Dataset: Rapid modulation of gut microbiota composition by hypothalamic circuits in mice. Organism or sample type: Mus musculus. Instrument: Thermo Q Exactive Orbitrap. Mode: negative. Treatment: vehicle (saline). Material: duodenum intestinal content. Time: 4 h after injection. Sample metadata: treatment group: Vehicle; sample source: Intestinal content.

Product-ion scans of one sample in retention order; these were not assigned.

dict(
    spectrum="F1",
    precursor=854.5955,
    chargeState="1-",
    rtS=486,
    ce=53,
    masses=[78.9595,91.9911,854.5972,794.5764,283.2645,325.1879,387.1013,581.1948],
    heights=[999,507,416,212,172,75,73,70]
)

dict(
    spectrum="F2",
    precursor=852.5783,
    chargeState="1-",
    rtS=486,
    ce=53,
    masses=[78.9595,91.9905,852.5795,792.5560,281.2479,396.8805,110.9476,71.9127,68.8796],
    heights=[999,933,528,451,225,152,127,105,98]
)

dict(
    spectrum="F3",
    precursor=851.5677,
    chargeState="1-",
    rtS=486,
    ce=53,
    masses=[78.9596,91.9940,851.5752,91.9876,791.5435,255.2343,598.2571,780.2370,374.7266,230.2288,94.1149,63.0880],
    heights=[999,898,496,469,337,269,236,227,207,195,177,172]
)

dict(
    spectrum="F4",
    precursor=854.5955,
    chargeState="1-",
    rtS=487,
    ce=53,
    masses=[78.9596,91.9880,91.9939,508.5100,795.5926,519.2628,142.1748,115.0521,62.0278],
    heights=[999,445,331,259,243,210,193,170,151]
)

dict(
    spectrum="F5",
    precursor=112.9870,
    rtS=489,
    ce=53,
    masses=[68.9959,91.9908,112.9872,54.1511],
    heights=[999,149,28,21]
)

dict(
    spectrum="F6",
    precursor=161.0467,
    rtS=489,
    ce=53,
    masses=[110.7269,144.9209,121.3784,138.8030,74.7391,59.4735],
    heights=[999,862,847,782,770,756]
)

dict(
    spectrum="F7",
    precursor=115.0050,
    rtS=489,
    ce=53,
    masses=[91.9933,91.9878,51.3667,75.3845,111.5059,63.2599,82.4711,89.0809,52.4038,58.6664],
    heights=[999,979,527,483,479,474,471,461,432,429]
)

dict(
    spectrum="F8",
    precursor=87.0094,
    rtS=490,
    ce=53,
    masses=[63.6588,76.5367,50.2873],
    heights=[999,956,868]
)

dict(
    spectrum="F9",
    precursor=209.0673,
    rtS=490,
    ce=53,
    masses=[91.9923,138.4907,58.6195,111.5122,50.2109,63.9145],
    heights=[999,778,776,704,645,598]
)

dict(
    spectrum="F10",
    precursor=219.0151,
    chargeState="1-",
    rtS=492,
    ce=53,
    masses=[91.9896,91.9958,132.8510,154.9034,149.0808,88.9345],
    heights=[999,192,180,165,154,129]
)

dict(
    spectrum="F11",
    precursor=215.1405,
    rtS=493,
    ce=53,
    masses=[91.9930,215.1411,171.1514,152.8538,135.0845,106.9524,116.0729],
    heights=[999,435,224,167,165,165,164]
)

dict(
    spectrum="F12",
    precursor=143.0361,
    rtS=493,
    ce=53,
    masses=[91.9937,122.0706,78.1020,72.9158,57.9865,62.0792],
    heights=[999,779,720,665,657,595]
)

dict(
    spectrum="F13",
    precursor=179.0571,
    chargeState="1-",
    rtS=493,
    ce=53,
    masses=[91.9917,68.8784,142.0516,72.0175,55.9650],
    heights=[999,530,518,458,425]
)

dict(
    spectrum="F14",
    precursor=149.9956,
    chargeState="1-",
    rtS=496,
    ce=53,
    masses=[91.9886,91.9948,149.9962,94.5114,97.3079,79.7386,67.5251,75.4427],
    heights=[999,525,255,221,208,200,193,175]
)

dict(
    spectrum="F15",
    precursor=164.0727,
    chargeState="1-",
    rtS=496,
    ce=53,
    masses=[147.0464,164.0730,72.0094,114.0269,51.0540],
    heights=[999,614,555,162,130]
)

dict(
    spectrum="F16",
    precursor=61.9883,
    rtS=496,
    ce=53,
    masses=[61.9883],
    heights=[999]
)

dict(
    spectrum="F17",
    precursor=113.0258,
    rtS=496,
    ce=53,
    masses=[68.9959,91.9894,85.0303,91.9946,85.1099],
    heights=[999,69,30,27,24]
)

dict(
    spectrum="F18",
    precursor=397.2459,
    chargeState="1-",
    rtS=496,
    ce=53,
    masses=[397.2458,91.9892,91.9955,88.0412,183.1508,185.0948,328.6502,228.0168,145.9779,113.0736,83.0259,141.1057,97.8926],
    heights=[999,901,301,284,272,251,185,171,163,155,154,146,124]
)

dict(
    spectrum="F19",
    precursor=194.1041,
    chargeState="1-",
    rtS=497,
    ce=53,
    masses=[91.9901,178.4701,143.6499,92.9870,58.6096,120.4614,56.4314,51.7638,51.7258],
    heights=[999,612,522,519,491,470,444,429,355]
)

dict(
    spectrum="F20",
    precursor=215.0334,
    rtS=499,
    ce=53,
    masses=[91.9930,172.0361,101.0360,72.0813],
    heights=[999,649,555,516]
)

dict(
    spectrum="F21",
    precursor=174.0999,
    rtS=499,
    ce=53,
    masses=[156.0764,174.1004,75.0132,160.2015,115.0264,91.9891,159.1467],
    heights=[999,970,385,283,270,263,245]
)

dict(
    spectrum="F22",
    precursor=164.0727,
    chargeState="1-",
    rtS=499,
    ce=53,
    masses=[91.9921,148.0498,72.0095,91.9871],
    heights=[999,864,504,280]
)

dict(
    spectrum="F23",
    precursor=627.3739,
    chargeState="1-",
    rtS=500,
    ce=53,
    masses=[627.3750,390.3334,140.9453,91.9913,224.0115],
    heights=[999,457,384,351,296]
)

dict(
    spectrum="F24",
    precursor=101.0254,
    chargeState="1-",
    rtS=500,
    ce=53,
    masses=[87.0986,79.9174,72.1301,52.8360,50.3845],
    heights=[999,978,839,828,787]
)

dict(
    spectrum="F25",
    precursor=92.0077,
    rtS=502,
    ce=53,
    masses=[77.6087,57.1516,55.9073,59.5250,54.5423],
    heights=[999,994,914,879,765]
)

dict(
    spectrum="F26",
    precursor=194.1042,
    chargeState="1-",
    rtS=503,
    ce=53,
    masses=[91.9926,116.9918,118.9689,130.0967],
    heights=[999,680,626,619]
)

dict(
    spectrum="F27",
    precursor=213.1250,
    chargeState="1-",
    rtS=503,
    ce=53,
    masses=[91.9925,213.1261,72.8022,152.9124,151.2715,96.6088,158.7766,147.3896,142.7184,61.7824,100.5358,53.3238],
    heights=[999,417,166,159,147,143,140,135,135,134,127,120]
)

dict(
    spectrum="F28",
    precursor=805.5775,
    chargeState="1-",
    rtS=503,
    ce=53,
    masses=[78.9594,805.5800,281.2499,107.1056],
    heights=[999,454,340,212]
)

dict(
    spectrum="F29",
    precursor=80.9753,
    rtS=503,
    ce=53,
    masses=[71.0415,54.1567],
    heights=[999,950]
)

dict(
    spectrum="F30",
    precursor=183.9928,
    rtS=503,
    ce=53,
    masses=[68.9958,69.9994,91.9919,57.1488,66.3996,82.2696],
    heights=[999,476,309,153,152,151]
)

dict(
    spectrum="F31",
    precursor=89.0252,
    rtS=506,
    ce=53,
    masses=[89.0252,71.0141,87.0093,67.9152],
    heights=[999,38,27,14]
)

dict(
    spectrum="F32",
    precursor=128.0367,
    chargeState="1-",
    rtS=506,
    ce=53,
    masses=[128.0367,84.6226,74.3860,70.3132,66.1918,54.1893],
    heights=[999,85,83,80,75,74]
)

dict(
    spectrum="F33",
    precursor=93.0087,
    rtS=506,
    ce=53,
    masses=[65.8737,87.0891,56.5531,80.6243,62.0690],
    heights=[999,983,899,877,839]
)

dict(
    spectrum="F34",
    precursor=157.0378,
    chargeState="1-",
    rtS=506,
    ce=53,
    masses=[98.0089,91.9922,115.0362,97.0055,98.0026,59.0248],
    heights=[999,708,575,541,386,246]
)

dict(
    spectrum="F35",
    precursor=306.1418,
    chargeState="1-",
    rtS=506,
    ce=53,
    masses=[97.0054,91.9910,114.0324,157.0388,71.0254,59.0251,279.2371],
    heights=[999,791,393,298,216,150,133]
)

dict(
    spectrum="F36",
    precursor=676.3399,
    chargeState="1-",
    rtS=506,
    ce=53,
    masses=[79.9578,676.3420,514.2853,80.9656,106.9821,124.0091],
    heights=[999,428,202,125,100,52]
)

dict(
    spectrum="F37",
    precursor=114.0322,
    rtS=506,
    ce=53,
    masses=[114.0323,91.9919,69.9992],
    heights=[999,693,518]
)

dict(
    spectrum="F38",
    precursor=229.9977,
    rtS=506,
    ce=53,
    masses=[68.9958,69.9993,113.9903,91.9929,112.9870,91.9878],
    heights=[999,255,190,105,85,81]
)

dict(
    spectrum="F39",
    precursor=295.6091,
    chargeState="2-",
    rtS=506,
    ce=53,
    masses=[96.9612,79.9578,494.2598,91.9928,80.9658,295.6118,459.0031,91.9879,579.1537,147.1320,73.1729,149.2109,63.3497],
    heights=[999,813,160,135,97,97,79,67,64,60,58,56,51]
)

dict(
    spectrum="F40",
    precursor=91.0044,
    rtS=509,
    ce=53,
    masses=[77.3866,50.1347,72.1899,55.5475,53.0017,59.2786],
    heights=[999,863,856,773,763,749]
)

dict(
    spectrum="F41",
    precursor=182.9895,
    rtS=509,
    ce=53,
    masses=[68.9958,112.9869],
    heights=[999,257]
)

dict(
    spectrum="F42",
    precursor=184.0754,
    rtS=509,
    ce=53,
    masses=[68.9958,69.9992,113.9904,112.9871,147.1954],
    heights=[999,525,164,89,82]
)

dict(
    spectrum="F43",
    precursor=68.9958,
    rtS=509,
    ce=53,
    masses=[51.2112,64.8149],
    heights=[999,993]
)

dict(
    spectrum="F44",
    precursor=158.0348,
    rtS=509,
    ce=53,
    masses=[98.0089,97.0056,115.0358,59.0250,91.9926],
    heights=[999,821,585,485,455]
)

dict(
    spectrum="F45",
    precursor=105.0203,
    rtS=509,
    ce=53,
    masses=[105.0206,59.0138,72.9934,75.0090,91.9938,91.9890,82.9757],
    heights=[999,517,389,309,181,173,157]
)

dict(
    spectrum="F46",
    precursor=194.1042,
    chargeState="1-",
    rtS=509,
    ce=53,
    masses=[91.9924,156.9006,87.9686,79.0069,53.0031,100.8570],
    heights=[999,709,675,588,578,571]
)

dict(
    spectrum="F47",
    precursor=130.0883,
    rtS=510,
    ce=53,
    masses=[130.0888,65.5630,86.7055,105.7394,60.7634,83.9655,75.7357],
    heights=[999,135,130,130,127,121,114]
)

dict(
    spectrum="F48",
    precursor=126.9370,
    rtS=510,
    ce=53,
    masses=[82.9465,81.5130,56.1906,51.0092,70.0411,52.1733],
    heights=[999,193,152,137,134,127]
)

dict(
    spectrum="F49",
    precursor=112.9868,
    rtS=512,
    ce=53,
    masses=[68.9958,112.9871,91.9938],
    heights=[999,40,22]
)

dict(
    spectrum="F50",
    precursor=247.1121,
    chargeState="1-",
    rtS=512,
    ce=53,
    masses=[247.1124,154.0167,195.1561,89.0319,130.9734],
    heights=[999,808,701,684,609]
)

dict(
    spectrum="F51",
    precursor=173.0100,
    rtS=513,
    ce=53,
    masses=[154.9492,91.9901,78.0086,71.0142],
    heights=[999,665,543,493]
)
